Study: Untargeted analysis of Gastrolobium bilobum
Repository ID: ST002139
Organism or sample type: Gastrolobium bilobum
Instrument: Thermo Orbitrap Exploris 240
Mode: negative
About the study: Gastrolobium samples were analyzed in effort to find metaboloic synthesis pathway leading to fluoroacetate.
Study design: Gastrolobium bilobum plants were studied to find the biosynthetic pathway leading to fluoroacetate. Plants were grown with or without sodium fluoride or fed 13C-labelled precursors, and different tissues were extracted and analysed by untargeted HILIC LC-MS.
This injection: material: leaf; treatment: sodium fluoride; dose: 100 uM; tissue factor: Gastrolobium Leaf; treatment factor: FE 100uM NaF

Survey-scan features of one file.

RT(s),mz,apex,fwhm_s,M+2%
131,299.9192,5.5e5,6,-
131,242.0519,4.1e5,1,-
131,293.0490,2.9e5,1,-
131,311.1096,1.6e5,1,-
131,191.0446,1.3e5,2,-
131,343.0457,9.8e4,1,-
131,304.0027,7.4e4,1,-
131,150.0489,7.3e4,3,-
131,202.0728,6.4e4,1,-
131,212.9792,9.3e4,7,-
131,134.0473,6.0e4,2,-
131,267.0211,5.3e4,1,-
131,227.0538,8.1e4,2,-
131,276.0337,5.6e5,2,-
131,259.0435,2.7e5,2,-
131,461.1512,2.7e5,1,-
131,405.1013,1.8e5,2,-
131,146.9660,1.5e5,2,-
131,250.0181,9.3e4,1,-
131,68.9958,8.4e4,1,-
131,290.9523,6.2e4,4,-
131,332.0836,2.4e5,1,-
131,269.0879,1.9e5,1,-
131,305.0648,1.5e5,1,-
131,327.0311,9.5e4,2,-
131,367.9066,8.6e4,2,-
131,182.9777,8.3e4,1,-
132,383.0831,2.0e5,2,-
132,379.0839,6.9e4,1,-
132,476.1022,5.8e4,2,-
132,404.1048,3.7e5,1,-
132,387.1145,3.6e5,1,-
132,377.0857,1.8e5,1,-
132,171.0064,1.7e5,2,-
132,533.1728,1.5e5,1,-
132,455.1019,1.2e5,1,-
132,604.1727,6.0e4,2,-
132,238.9939,5.4e4,1,-
132,197.9632,9.1e4,1,-
132,305.0126,1.1e5,4,-
132,401.1302,2.3e5,1,-
132,418.1204,2.1e5,1,-
132,547.1880,1.4e5,1,-
132,469.1176,1.1e5,1,-
132,201.1357,7.8e4,1,-
132,352.0263,9.1e4,2,-
132,391.1014,7.8e4,1,-
132,355.1246,7.2e4,1,-
132,80.0016,5.8e4,2,-
133,254.0154,1.6e5,6,-
133,347.0345,8.6e4,3,-
133,420.0137,7.2e4,3,-
133,291.0470,6.7e4,1,-
133,547.1028,2.4e5,1,-
133,376.0495,2.1e5,1,-
133,231.9437,1.2e5,1,-
133,434.0706,6.9e4,2,-
133,254.0518,6.1e5,2,-
133,330.0444,6.0e5,3,-
133,202.0357,3.1e5,1,-
133,248.9218,2.3e5,2,-
133,218.0669,1.7e5,1,-
133,428.1044,1.5e5,1,-
133,454.0847,9.5e4,2,-
133,426.0464,8.8e4,1,-
133,219.0510,7.4e4,1,-
133,429.9688,6.8e4,3,-
133,96.0454,6.8e4,1,-
133,332.9861,6.7e4,1,-
133,175.0612,5.4e4,2,-
133,292.0053,5.2e4,3,-
133,442.1202,5.2e4,1,-
133,325.0525,3.1e5,1,-
133,356.9794,2.8e5,1,-
133,361.9820,2.1e5,1,-
133,402.9847,1.4e5,1,-
133,355.0459,1.1e5,1,-
133,357.1040,1.1e5,1,-
133,396.0783,8.5e4,1,-
133,221.0667,7.9e4,1,-
133,506.0821,7.7e4,1,-
133,472.1303,7.6e4,1,-
133,424.9674,5.8e4,1,-
133,221.9028,5.5e4,2,-
133,359.9555,5.3e4,1,-
133,58.3472,5.3e4,1,-
133,158.0459,3.3e5,1,-
133,168.9812,2.5e5,1,-
133,470.9721,6.4e4,2,-
133,141.9365,5.6e4,1,-
133,344.9789,9.4e4,7,-
133,360.0339,8.8e4,1,-
133,339.8383,8.7e4,2,-
133,398.0317,8.6e4,2,-
133,190.8885,7.6e4,1,-
133,606.1881,5.2e4,1,-
134,288.9547,9.1e4,5,-
134,160.8420,5.3e4,1,-
134,406.1203,3.8e5,1,-
134,535.1881,1.6e5,1,-
134,311.0053,9.1e4,1,-
134,229.0087,5.7e4,1,-
134,389.1302,3.0e5,1,-
134,379.1013,2.4e5,1,-
134,457.1174,1.3e5,1,-
134,343.1244,1.3e5,1,-
134,381.0984,7.7e4,1,-
134,300.9202,6.9e4,2,-
134,132.9918,4.4e5,12,-
134,259.0436,2.9e5,1,-
134,405.1012,1.2e5,1,-
134,248.9601,1.0e5,1,-
134,326.9033,8.7e4,1,-
134,327.0311,8.1e4,1,-
134,250.0181,7.3e4,1,-
134,394.8905,6.0e4,1,-
134,93.0078,4.6e5,1,-
134,146.9660,3.3e5,1,-
134,93.0206,1.6e5,1,-
134,197.9632,1.6e5,1,-
134,258.9159,1.1e5,1,-
134,129.9758,7.7e4,1,-
134,180.9730,7.6e4,1,-
134,191.0449,6.2e4,2,-
134,328.0587,8.4e4,1,-
134,235.9262,6.8e4,6,-
135,306.0766,5.3e5,1,-
135,335.0597,3.2e5,1,-
135,68.9959,1.3e5,4,-
135,366.9973,7.7e4,1,-
135,381.0649,1.3e5,1,-
135,352.0501,5.2e4,1,-
135,190.8425,5.2e4,5,-
135,142.9446,5.2e4,1,-
135,305.0491,4.4e5,2,-
135,330.0678,3.8e5,1,-
135,331.9841,3.8e5,2,-
135,459.1355,2.9e5,1,-
135,365.0492,2.8e5,1,-
135,248.9218,2.5e5,2,-
135,231.9468,1.5e5,2,-
135,387.0311,1.5e5,1,-
135,355.0459,1.3e5,2,-
135,361.9949,1.2e5,1,-
135,189.9402,8.7e4,3,-
135,403.0470,7.8e4,1,-
135,388.8757,6.1e4,4,-
135,404.0530,6.1e4,1,-
135,231.9120,5.5e4,1,-
135,230.9407,5.5e4,4,-
135,189.9458,5.4e4,2,-
135,357.1039,1.4e5,1,-
135,68.0016,1.1e5,2,-
135,341.1091,8.8e4,1,-
135,226.9964,1.2e5,5,-
135,404.1045,9.6e4,2,-
135,89.0244,4.8e5,3,-
135,387.1144,1.1e5,1,-
135,231.9194,9.2e4,1,-
135,193.0353,8.7e4,2,-
135,377.0856,6.2e4,2,-
135,401.1302,1.6e5,1,-
135,187.1200,1.2e5,1,-
135,418.1203,1.2e5,1,-
135,221.9029,7.4e4,1,-
136,469.1176,5.3e4,1,-
136,164.9570,2.2e5,2,-
136,264.8819,5.6e4,1,-
136,188.9415,2.5e5,2,-
136,267.9529,1.2e5,1,-
136,284.9158,1.0e5,2,-
136,390.8705,4.9e5,6,8
136,216.9284,3.1e5,4,-
136,231.9164,1.7e5,2,-
136,249.9423,1.5e5,3,-
136,316.8534,9.2e4,1,-
136,305.8849,7.4e4,2,-
136,82.9719,6.0e4,19,-
136,198.9179,5.9e4,1,-
136,360.0338,2.8e5,1,-
136,159.9653,2.4e5,1,-
136,277.0329,1.3e5,2,-
136,434.8644,1.3e5,1,-
136,336.8874,9.8e4,1,-
136,446.8203,8.5e4,3,-
136,227.9369,6.0e4,1,-
136,317.0101,5.3e4,1,-
136,314.9055,4.8e5,3,-
136,263.0174,3.5e5,3,-
136,134.0176,1.5e5,2,-
136,150.9707,9.1e4,2,-
136,283.9031,1.3e5,2,-
136,335.0388,6.6e4,2,-
136,234.8323,6.6e4,15,-
136,230.7663,5.9e4,2,-
136,466.8013,5.3e4,1,-
137,93.0079,4.5e5,3,-
137,387.0097,1.3e5,2,-
137,66.0098,1.0e5,2,-
137,193.9078,9.6e4,2,-
